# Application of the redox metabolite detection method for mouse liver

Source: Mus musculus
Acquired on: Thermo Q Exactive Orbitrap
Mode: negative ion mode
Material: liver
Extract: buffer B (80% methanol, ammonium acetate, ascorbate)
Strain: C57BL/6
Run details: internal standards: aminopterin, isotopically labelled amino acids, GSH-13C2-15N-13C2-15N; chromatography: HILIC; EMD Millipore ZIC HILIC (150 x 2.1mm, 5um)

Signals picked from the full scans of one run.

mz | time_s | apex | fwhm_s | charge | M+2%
174.017 | 538 | 8.0e5 | 10 | - | -
362.078 | 538 | 7.4e5 | 18 | - | -
124.002 | 538 | 5.3e5 | 12 | - | -
130.062 | 538 | 2.3e5 | 18 | - | -
363.074 | 539 | 2.9e6 | 17 | 1 | 3
175.025 | 540 | 4.0e7 | 19 | 1 | 1
126.003 | 540 | 4.5e6 | 10 | 1 | -
88.040 | 540 | 1.9e6 | 12 | 1 | -
87.009 | 540 | 5.5e5 | 34 | - | -
379.069 | 540 | 5.0e5 | 21 | 1 | -
124.011 | 540 | 3.7e5 | 10 | - | -
256.096 | 540 | 3.4e5 | 13 | - | -
526.119 | 540 | 3.4e5 | 12 | - | -
197.022 | 540 | 3.2e5 | 13 | - | -
424.033 | 540 | 2.7e5 | 11 | 1 | -
493.053 | 540 | 2.4e5 | 17 | 1 | -
346.056 | 541 | 3.6e7 | 13 | 1 | 2
94.981 | 541 | 2.8e6 | 7 | - | -
522.088 | 541 | 2.0e6 | 9 | 1 | 5
171.006 | 541 | 1.6e6 | 15 | - | -
115.004 | 541 | 1.1e6 | 12 | 1 | -
318.096 | 541 | 1.0e6 | 13 | - | -
381.111 | 541 | 8.0e5 | 13 | 1 | -
124.012 | 541 | 6.2e5 | 19 | - | -
125.018 | 541 | 6.0e5 | 19 | - | -
371.083 | 541 | 5.1e5 | 13 | 1 | 2
471.070 | 543 | 6.1e6 | 13 | 1 | 4
145.062 | 543 | 4.2e6 | 6 | - | -
71.014 | 543 | 1.6e6 | 7 | - | -
124.003 | 543 | 7.4e5 | 16 | - | -
286.060 | 543 | 6.5e5 | 3 | 1 | 4
134.047 | 543 | 6.3e5 | 13 | - | -
693.122 | 543 | 6.0e5 | 9 | 1 | 5
351.057 | 543 | 4.1e5 | 12 | 1 | -
211.001 | 543 | 2.3e5 | 12 | - | -
359.043 | 544 | 5.7e5 | 15 | - | -
394.965 | 544 | 2.8e5 | 5 | - | -
186.004 | 544 | 9.3e6 | 18 | 1 | 1
114.020 | 544 | 4.8e6 | 16 | 1 | -
300.040 | 544 | 2.0e6 | 18 | 1 | 2
124.003 | 544 | 6.2e5 | 12 | - | -
193.035 | 544 | 1.9e5 | 19 | - | -
362.037 | 546 | 1.6e6 | 12 | 1 | 2
125.007 | 546 | 8.7e5 | 18 | - | -
79.957 | 546 | 5.7e5 | 18 | - | -
86.025 | 546 | 3.0e5 | 18 | - | -
721.103 | 546 | 2.5e5 | 13 | 1 | -
533.067 | 546 | 2.4e5 | 11 | - | -
124.007 | 547 | 1.0e8 | 24 | 1 | 5
175.033 | 547 | 2.2e5 | 10 | - | -
394.965 | 548 | 2.8e5 | 6 | - | -
624.069 | 548 | 2.4e5 | 11 | - | -
249.022 | 549 | 3.2e6 | 17 | 1 | 8
125.011 | 549 | 2.4e6 | 25 | - | -
499.051 | 549 | 6.1e5 | 12 | 1 | 21
128.035 | 549 | 5.8e5 | 7 | - | -
125.004 | 549 | 3.9e5 | 19 | - | -
131.035 | 549 | 2.9e5 | 9 | - | -
749.086 | 549 | 2.0e5 | 10 | - | -
94.981 | 550 | 2.8e6 | 6 | - | -
127.051 | 553 | 1.2e6 | 10 | 1 | -
271.004 | 554 | 9.1e5 | 28 | - | -
325.126 | 554 | 2.4e5 | 18 | - | -
145.062 | 555 | 1.5e7 | 16 | 1 | 1
662.104 | 556 | 3.1e6 | 15 | 1 | 6
94.981 | 556 | 2.9e6 | 49 | - | -
540.053 | 556 | 2.4e6 | 12 | 1 | -
143.108 | 556 | 7.0e5 | 6 | - | -
787.121 | 556 | 6.5e5 | 13 | 1 | -
135.971 | 556 | 5.9e5 | 6 | - | -
115.076 | 556 | 4.0e5 | 174 | - | -
374.070 | 556 | 2.4e5 | 8 | - | -
267.072 | 556 | 2.0e5 | 15 | 1 | -
323.079 | 556 | 1.9e5 | 11 | - | -
188.057 | 558 | 9.2e6 | 13 | 1 | 1
91.022 | 558 | 8.6e5 | 4 | - | -
249.055 | 558 | 6.4e5 | 14 | 1 | -
170.046 | 558 | 2.6e5 | 13 | - | -
167.044 | 559 | 2.8e5 | 13 | - | -
292.059 | 559 | 2.4e5 | 12 | 1 | -
131.046 | 561 | 4.3e5 | 15 | 1 | -
144.067 | 561 | 2.4e5 | 13 | - | -
431.092 | 562 | 3.5e6 | 10 | 1 | 9
453.074 | 564 | 2.5e5 | 10 | 1 | 9
153.036 | 565 | 2.5e5 | 6 | - | -
286.060 | 569 | 3.8e6 | 18 | 1 | 9
593.145 | 569 | 1.0e6 | 12 | 1 | 8
324.094 | 569 | 5.9e5 | 15 | - | -
135.971 | 569 | 5.5e5 | 10 | - | -
166.018 | 569 | 4.0e5 | 19 | - | -
129.541 | 569 | 3.0e5 | 12 | - | -
135.541 | 569 | 2.0e5 | 12 | - | -
306.077 | 571 | 7.8e7 | 16 | 1 | 4
613.163 | 571 | 1.5e6 | 11 | 1 | 10
378.098 | 571 | 2.0e5 | 13 | - | -
152.535 | 571 | 2.8e6 | 15 | - | -
328.059 | 571 | 1.4e6 | 21 | 1 | 2
272.089 | 571 | 1.1e6 | 14 | 1 | 2
635.145 | 571 | 1.0e6 | 13 | - | -
143.108 | 571 | 7.4e5 | 18 | - | -
